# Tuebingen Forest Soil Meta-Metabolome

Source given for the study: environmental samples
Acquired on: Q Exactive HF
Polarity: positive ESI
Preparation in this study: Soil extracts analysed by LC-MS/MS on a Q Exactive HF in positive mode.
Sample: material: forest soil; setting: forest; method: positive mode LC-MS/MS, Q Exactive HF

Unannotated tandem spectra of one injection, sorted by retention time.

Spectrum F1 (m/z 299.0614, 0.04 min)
73.0475 30
91.0578 25
187.1117 25
221.9658 34
221.9887 29
268.9958 27
285.0293 100
285.1906 17
286.0287 19
299.0621 98

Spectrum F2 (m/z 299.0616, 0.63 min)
57.0706 12
74.0970 100
162.0755 6
202.1074 16
244.9486 11
272.9418 14
276.8988 24
280.8965 7
283.0293 7
299.0614 29

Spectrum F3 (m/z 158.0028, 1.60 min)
55.9351 65
72.9377 15
78.9976 21
97.0080 26
106.9922 59
125.0026 100
128.9508 49
135.9454 23
146.9613 28
153.9559 17

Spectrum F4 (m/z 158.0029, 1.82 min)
55.9351 61
60.0451 19
78.9975 19
97.0080 27
106.9922 55
125.0026 100
128.9508 45
135.9453 22
146.9612 28
153.9558 17

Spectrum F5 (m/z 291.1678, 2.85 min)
74.0970 5
232.1307 100
233.1344 15
291.1676 74

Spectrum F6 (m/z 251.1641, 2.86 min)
59.0498 89
93.0703 75
95.0859 65
105.0701 66
107.0858 100
119.0857 72
133.1012 99
147.1167 77
175.1117 74
222.9605 79

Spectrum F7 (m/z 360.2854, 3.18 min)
57.0706 9
74.0970 100
75.1003 4
168.1383 15
186.1488 16
210.1489 21
228.1599 7

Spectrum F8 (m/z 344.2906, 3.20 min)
57.0706 9
74.0970 100
75.1003 6
170.1539 42
171.1574 5
212.1646 21

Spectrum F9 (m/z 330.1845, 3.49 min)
57.0706 11
74.0970 100
75.1002 6
138.1278 4
203.1067 6

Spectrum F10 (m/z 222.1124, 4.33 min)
95.0859 5
107.0859 6
109.1015 5
119.0857 5
161.0961 8
176.1069 58
177.1102 7
189.0781 38
204.1016 6
222.1094 100

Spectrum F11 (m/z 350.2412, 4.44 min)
57.0705 11
74.0970 100
75.1003 5
107.0858 5
121.1014 5
291.2041 24
315.1579 6
317.2105 4
350.2383 15

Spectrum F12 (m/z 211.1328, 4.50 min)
81.0704 37
107.0858 51
123.0806 95
125.0961 47
147.1168 69
151.1117 60
153.0910 67
165.1273 96
193.1223 100
211.1317 83

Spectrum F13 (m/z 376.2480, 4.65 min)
74.0970 35
121.1013 33
147.1167 69
149.0961 46
210.1100 33
253.1947 54
271.2054 100
299.2002 56
317.2111 50
376.2516 92

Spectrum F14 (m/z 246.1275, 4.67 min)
93.0703 2
105.0702 2
119.0857 2
121.1013 2
123.0806 2
145.1012 3
201.1634 3
203.1428 3
231.1379 2
246.1275 100

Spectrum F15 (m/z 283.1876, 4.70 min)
74.0970 4
81.0704 3
83.0496 5
95.0859 4
107.0858 4
121.1013 4
184.9923 3
221.1536 5
229.0184 5
283.1877 100

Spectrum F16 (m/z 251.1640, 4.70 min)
81.0704 61
95.0859 78
107.0858 65
133.1011 64
155.0853 78
159.1167 62
209.1327 61
211.1480 62
233.1528 100
251.1608 63

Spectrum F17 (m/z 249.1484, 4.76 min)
95.0859 65
105.0701 55
107.0857 66
119.0856 56
133.1012 53
143.1065 69
145.1011 58
203.1427 68
233.1516 66
249.1454 100

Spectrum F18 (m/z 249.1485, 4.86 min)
83.0496 53
95.0859 42
107.0857 53
119.0857 41
145.1011 40
147.1168 41
149.0596 73
203.1428 68
231.1377 50
249.1465 100

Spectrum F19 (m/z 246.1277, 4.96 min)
91.0547 7
95.0860 5
105.0702 6
119.0858 6
145.1012 7
159.1168 6
201.1275 5
203.1430 8
231.1378 5
246.1275 100

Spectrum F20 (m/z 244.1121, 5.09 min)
61.0260 1
81.0703 1
91.0546 1
145.1012 1
151.0751 1
159.1172 1
201.1274 1
203.1071 1
229.1221 1
244.1118 100

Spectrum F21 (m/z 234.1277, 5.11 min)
95.0860 3
105.0702 3
107.0859 3
119.0857 3
121.1013 3
133.1013 3
147.1168 3
149.0598 3
161.1324 3
234.1278 100

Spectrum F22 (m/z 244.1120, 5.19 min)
61.0261 1
95.0859 1
105.0701 1
108.0812 1
123.0805 1
145.1010 1
201.1273 1
214.0848 1
229.1222 2
244.1119 100

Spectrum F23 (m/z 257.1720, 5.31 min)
69.0705 9
81.0704 11
95.0859 11
109.1015 9
131.0856 9
145.1011 10
157.1012 10
171.1166 13
213.1631 9
257.1718 100

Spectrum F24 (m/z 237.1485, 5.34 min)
69.0705 35
81.0704 50
93.0703 35
95.0859 57
107.0858 43
109.1015 40
121.1014 37
133.1013 34
173.1324 40
237.1470 100

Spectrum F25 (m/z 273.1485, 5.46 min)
107.0494 19
133.0648 33
147.0804 21
159.1167 25
171.0804 32
211.1479 20
227.1428 100
228.1464 19
229.1586 37
273.1465 86

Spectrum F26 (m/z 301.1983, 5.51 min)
74.0970 11
81.0704 10
85.0653 15
95.0859 10
107.0858 11
109.1015 10
119.0857 8
133.1012 8
283.1686 11
301.1998 100

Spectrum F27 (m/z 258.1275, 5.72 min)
81.0704 8
95.0859 7
105.0702 5
109.1015 5
145.1012 5
157.1012 5
159.1168 6
213.1635 6
215.1433 5
258.1273 100

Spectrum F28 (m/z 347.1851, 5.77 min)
57.0342 38
74.0970 43
107.0858 45
109.1015 28
121.1013 29
135.0805 28
273.1843 31
283.1684 47
285.1843 39
347.1823 100

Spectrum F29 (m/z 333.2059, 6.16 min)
74.0970 38
95.0859 37
107.0858 46
121.1013 35
149.0960 35
269.1894 48
271.2052 57
315.1947 40
317.2109 46
333.2045 100

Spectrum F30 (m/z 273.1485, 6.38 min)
81.0704 27
95.0859 30
99.0808 19
147.0440 49
171.0804 41
187.1117 20
227.1429 62
229.1216 38
243.0650 20
273.1464 100

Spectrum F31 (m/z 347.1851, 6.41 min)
74.0970 20
107.0858 31
177.0545 56
179.0702 76
219.1013 67
231.1013 16
301.1791 23
305.1378 22
329.1736 18
347.1837 100

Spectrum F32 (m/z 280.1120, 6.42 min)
59.0498 72
155.0854 61
181.1012 7
192.0931 11
195.1171 5
207.1167 21
225.1272 73
263.0701 14
265.1583 28
280.1117 100

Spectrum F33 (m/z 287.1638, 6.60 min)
81.0704 78
95.0859 93
107.0858 90
109.1014 83
121.1013 86
173.0961 87
227.1427 100
229.1224 82
243.2100 96
287.1624 96

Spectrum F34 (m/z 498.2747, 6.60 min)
399.2065 2
414.2167 5
436.2013 7
437.2040 2
452.2286 2
480.2640 55
481.2673 20
482.2708 3
498.2746 100

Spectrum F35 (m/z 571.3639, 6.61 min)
480.2639 34
481.2672 14
498.2747 100
499.2779 39
500.2803 6

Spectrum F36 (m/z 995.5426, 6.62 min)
480.2642 28
481.2676 10
498.2746 100
499.2779 36
500.2809 5
520.2562 7

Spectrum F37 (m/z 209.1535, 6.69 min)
69.0705 47
81.0704 78
85.0289 75
93.0704 84
95.0859 82
107.0859 100
133.0285 57
135.1169 57
155.0854 63
209.1524 72

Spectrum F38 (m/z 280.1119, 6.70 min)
69.0704 1
70.0256 1
81.0704 1
93.0703 1
95.0859 1
107.0858 1
109.1014 1
119.0855 1
211.1117 1
280.1116 100

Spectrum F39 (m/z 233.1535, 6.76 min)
95.0859 55
107.0494 66
107.0858 45
119.0857 51
133.1012 54
135.0804 100
161.0960 41
175.1118 46
189.1636 47
233.1521 70

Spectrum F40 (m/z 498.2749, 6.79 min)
74.0970 2
414.2161 2
436.2014 3
439.2365 3
440.2405 1
454.2114 3
455.2154 1
480.2639 13
481.2680 5
498.2744 100

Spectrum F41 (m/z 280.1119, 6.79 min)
69.0706 1
81.0704 2
95.0860 2
107.0858 1
109.1015 1
119.0857 1
121.1014 1
241.1221 1
263.1654 1
280.1118 100

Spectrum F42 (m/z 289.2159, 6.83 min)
95.0859 51
107.0858 52
109.1014 51
121.1013 81
135.1168 62
147.1167 100
173.1324 61
187.1480 70
243.2093 64
289.2140 66

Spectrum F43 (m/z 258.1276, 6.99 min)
81.0704 4
95.0860 4
105.0701 4
145.1012 4
149.0597 3
159.1169 4
171.1165 4
173.1324 6
215.1430 4
258.1273 100

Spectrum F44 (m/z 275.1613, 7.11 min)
81.0704 20
93.0703 18
95.0859 21
105.0701 17
107.0858 17
109.1014 16
121.1012 20
133.1011 17
173.1324 15
275.1616 100

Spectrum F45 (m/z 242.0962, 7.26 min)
81.0704 1
95.0859 1
109.1015 1
121.0648 1
135.0803 1
145.1012 1
159.1169 1
185.1324 2
199.1481 1
242.0961 100

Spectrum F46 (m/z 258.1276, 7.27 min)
81.0704 2
93.0704 2
95.0859 2
105.0702 2
119.0857 2
121.1014 2
145.1011 2
173.1325 2
215.1432 2
258.1274 100

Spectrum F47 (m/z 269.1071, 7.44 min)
81.0704 2
95.0859 3
109.1014 2
147.0802 2
149.0961 2
159.1167 3
185.1324 2
197.1325 2
227.1426 2
269.1071 100

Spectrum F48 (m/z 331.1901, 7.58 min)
74.0970 57
107.0858 59
163.0752 50
165.0909 43
203.1066 55
269.1897 49
285.1844 74
287.1996 54
290.0809 59
331.1883 100

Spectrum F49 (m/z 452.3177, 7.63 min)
57.0706 9
74.0970 100
75.1001 5
81.0704 5
95.0860 5
107.0858 5
120.0555 4
159.1164 5

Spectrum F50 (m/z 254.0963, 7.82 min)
69.0704 1
81.0703 1
95.0858 1
109.1014 1
121.1012 1
254.0959 100

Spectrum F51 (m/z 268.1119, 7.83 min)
81.0704 6
85.0653 6
95.0859 8
105.0702 5
107.0858 5
109.1014 6
120.0576 5
147.0804 7
149.0960 5
268.1117 100

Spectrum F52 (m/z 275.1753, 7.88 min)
81.0703 78
95.0859 89
107.0857 64
109.1014 71
119.0856 62
121.1013 92
133.1011 68
145.1011 59
147.1166 58
258.1489 100

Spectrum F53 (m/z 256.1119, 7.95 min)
81.0703 2
95.0859 2
105.0701 1
109.1012 2
145.1012 2
157.1011 1
159.1167 1
171.1165 3
214.1310 1
256.1117 100

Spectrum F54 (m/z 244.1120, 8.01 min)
61.0260 1
81.0704 1
95.0859 1
107.0858 1
109.1016 1
123.0442 2
145.1009 1
159.1169 1
229.0877 1
244.1118 100

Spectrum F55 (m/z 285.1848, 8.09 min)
81.0704 55
85.0653 45
95.0859 55
107.0858 44
135.0804 71
145.1012 42
149.0960 47
159.1169 40
163.1117 44
285.1822 100

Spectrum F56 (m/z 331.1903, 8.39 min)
74.0970 47
107.0858 59
109.1015 50
189.1272 75
203.1063 55
269.1894 67
285.1844 43
287.1998 46
315.1948 44
331.1884 100

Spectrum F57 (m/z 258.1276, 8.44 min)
81.0704 2
95.0860 2
105.0702 1
107.0857 1
109.1012 1
119.0858 1
121.1013 1
145.1013 1
159.1167 1
258.1274 100

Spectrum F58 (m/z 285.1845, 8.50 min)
81.0704 28
85.0652 26
95.0859 27
107.0494 33
107.0858 29
133.1012 25
149.0961 31
163.1116 31
185.1323 24
285.1835 100

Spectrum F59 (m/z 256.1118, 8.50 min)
64.0259 1
121.0286 1
123.1169 1
128.0493 1
146.0600 1
171.0801 2
185.0962 1
201.1635 1
239.1428 1
256.1116 100

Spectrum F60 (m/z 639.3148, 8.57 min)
74.0970 9
452.2327 100
453.2361 38
454.2383 5
566.2257 71
567.2287 30
568.2325 6

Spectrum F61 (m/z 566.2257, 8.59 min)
398.1854 6
452.2323 100
453.2356 35
454.2387 6
566.2253 38

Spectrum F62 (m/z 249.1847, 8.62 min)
71.0133 100
81.0704 57
93.0703 37
95.0859 61
97.0652 36
107.0858 40
109.1014 47
121.1014 41
123.1170 34
249.1868 51

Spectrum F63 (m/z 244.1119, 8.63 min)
81.0704 2
95.0860 2
105.0702 2
107.0858 2
109.1014 2
119.0855 2
124.0870 2
145.1011 2
159.1168 2
244.1118 100

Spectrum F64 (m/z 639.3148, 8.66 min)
74.0970 15
452.2328 100
453.2363 38
454.2385 6
566.2260 80
567.2292 32
568.2343 5

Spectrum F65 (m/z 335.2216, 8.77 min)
69.0705 96
81.0704 78
93.0703 69
95.0860 100
105.0702 76
107.0858 79
109.1014 67
121.1013 83
271.2047 82
335.2194 70

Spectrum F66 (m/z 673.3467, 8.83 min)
74.0970 8
359.1587 100
360.1620 22
361.1736 19

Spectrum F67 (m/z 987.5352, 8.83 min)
359.1586 100
360.1620 19
361.1738 16

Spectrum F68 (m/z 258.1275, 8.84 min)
81.0703 1
95.0861 1
133.1012 1
145.1010 1
159.1167 1
173.1327 1
215.1429 2
219.0803 1
243.0797 1
258.1274 100

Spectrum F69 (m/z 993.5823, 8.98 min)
361.1744 100
362.1778 22
379.1850 19
380.1886 4

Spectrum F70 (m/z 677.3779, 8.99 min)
74.0971 5
361.1746 100
362.1781 26
379.1853 27
380.1887 8
480.2651 4

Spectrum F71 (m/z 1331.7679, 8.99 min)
361.1744 56
362.1779 12
379.1851 15
699.3599 100
700.3632 43
701.3664 9

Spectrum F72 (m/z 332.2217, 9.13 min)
81.0704 50
95.0495 79
95.0859 53
107.0858 61
109.1014 69
121.1013 43
123.1169 48
137.0960 100
147.1167 82
287.1999 59

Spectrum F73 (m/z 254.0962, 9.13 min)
69.0705 5
81.0704 5
95.0859 7
107.0859 5
109.1015 6
121.1013 4
131.0858 4
159.1168 5
171.1166 6
254.0961 100

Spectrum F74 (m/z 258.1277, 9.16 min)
81.0704 6
95.0859 6
107.0858 5
109.1016 5
119.0857 5
145.1013 5
147.1165 5
159.1167 5
173.1325 6
258.1274 100

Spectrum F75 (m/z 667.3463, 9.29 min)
480.2638 100
481.2672 41
482.2701 7
594.2565 76
595.2599 36
596.2624 7

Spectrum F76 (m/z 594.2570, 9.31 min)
426.2169 5
436.2013 6
480.2636 100
481.2669 38
482.2698 6
594.2563 47

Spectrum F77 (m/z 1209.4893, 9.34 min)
136.0619 6
502.2461 100
503.2496 30
504.2572 6
616.2388 64
617.2418 26

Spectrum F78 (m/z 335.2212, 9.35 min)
69.0705 77
81.0704 98
95.0859 100
107.0858 78
109.1015 94
121.1012 88
123.1168 65
147.1169 69
271.2053 75
335.2166 77

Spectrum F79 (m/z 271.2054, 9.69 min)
81.0704 28
95.0860 43
109.1015 51
147.0805 31
147.1168 28
149.0963 99
175.1118 28
189.1278 36
215.1404 28
271.2033 100

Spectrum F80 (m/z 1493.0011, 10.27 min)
165.8835 5
656.5702 9
769.6545 6
1029.8059 13
1030.8087 9
1116.8378 8
1117.8423 6
1321.9141 12
1322.9156 9
1493.0049 100

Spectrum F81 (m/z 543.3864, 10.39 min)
57.0705 10
74.0970 100
75.1002 4
81.0704 4

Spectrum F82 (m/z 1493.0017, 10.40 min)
165.9949 49
656.5702 47
657.5737 38
1029.8054 41
1030.8099 88
1117.8412 61
1322.9149 100
1323.9180 41
1463.9938 41
1475.9932 32

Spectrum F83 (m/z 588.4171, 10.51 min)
57.0705 13
74.0970 100
75.1003 5
385.1923 11
441.2548 42
442.2582 13
497.3170 5

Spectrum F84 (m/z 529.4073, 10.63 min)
57.0705 14
74.0970 100
75.1002 5
95.0856 4
216.9169 5
216.9440 6
256.1120 5
529.4055 19

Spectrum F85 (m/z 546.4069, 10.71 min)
57.0705 11
74.0970 100
75.1002 4
305.1296 6
361.1924 13
417.2544 5

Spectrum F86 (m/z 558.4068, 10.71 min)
57.0705 12
74.0970 100
373.1919 5
429.2540 8

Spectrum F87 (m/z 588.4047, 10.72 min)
57.0706 12
74.0970 100
207.1168 10
221.1325 16
249.1273 29
250.1307 7
277.1220 30
278.1248 6
295.1327 76
296.1357 17

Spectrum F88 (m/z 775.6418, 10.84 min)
57.0706 5
59.0498 11
74.0970 45
81.0705 2
117.0911 2
216.7867 6
216.8121 2
775.6418 100

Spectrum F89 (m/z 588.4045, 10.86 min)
57.0706 4
74.0970 39
207.1167 10
221.1324 18
249.1271 36
250.1305 7
277.1221 41
278.1256 9
295.1325 100
296.1359 24

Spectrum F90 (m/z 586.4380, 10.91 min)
57.0705 14
74.0970 100
75.1002 4
295.1324 5
345.1611 6
401.2234 12
457.2862 22
458.2903 7
513.3492 9

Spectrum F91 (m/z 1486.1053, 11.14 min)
134.0964 100
135.0997 13
144.1016 9
258.1485 11
388.2584 8
549.4984 87
550.5018 65
551.5060 11
936.7466 8
937.7532 17

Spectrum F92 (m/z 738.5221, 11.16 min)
57.0706 36
74.0970 100
367.1093 21
423.1717 39
479.2344 50
535.2971 64
536.3007 26
591.3595 46
647.4222 71
648.4254 39

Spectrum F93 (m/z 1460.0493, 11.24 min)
584.3414 8
769.6534 13
870.7017 6
1086.8271 10
1087.8303 7
1242.9165 6
1416.0210 23
1417.0249 20
1418.0275 7
1460.0503 100

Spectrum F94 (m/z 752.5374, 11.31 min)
57.0705 22
74.0970 100
437.1872 16
493.2497 23
549.3121 27
550.3157 12
605.3747 22
606.3779 11
661.4371 19
662.4415 9

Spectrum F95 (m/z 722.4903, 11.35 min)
57.0705 15
74.0970 100
75.1003 5
331.1090 7
363.1715 5
387.1714 11
537.2758 10
593.3387 11
594.3417 5
649.3996 7

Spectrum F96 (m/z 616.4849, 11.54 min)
57.0705 16
59.0497 4
74.0970 100
216.8863 5
319.1457 9
375.2078 13
431.2701 28
432.2733 8
487.3332 12
488.3394 4

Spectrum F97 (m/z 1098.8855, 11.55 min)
122.0944 4
405.2491 4
522.3632 7
571.5200 2
725.6311 2
811.7015 10
812.7053 5
882.7397 4
883.7485 3
1098.8867 100

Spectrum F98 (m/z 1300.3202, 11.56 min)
226.9505 4
285.0114 5
287.0070 4
299.0628 4
301.0593 3
355.0714 3
357.0683 4
359.0274 3
361.0283 3
1300.3221 100

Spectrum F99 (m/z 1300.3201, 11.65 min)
226.9514 4
285.0088 6
286.0095 4
287.0081 4
299.0609 4
301.0609 4
303.3171 4
357.0684 4
361.0298 4
1300.3203 100

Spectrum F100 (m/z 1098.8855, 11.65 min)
122.0944 5
216.7732 6
405.2468 3
522.3621 8
635.4427 4
811.6990 11
812.7001 5
882.7413 6
883.7379 4
1098.8878 100
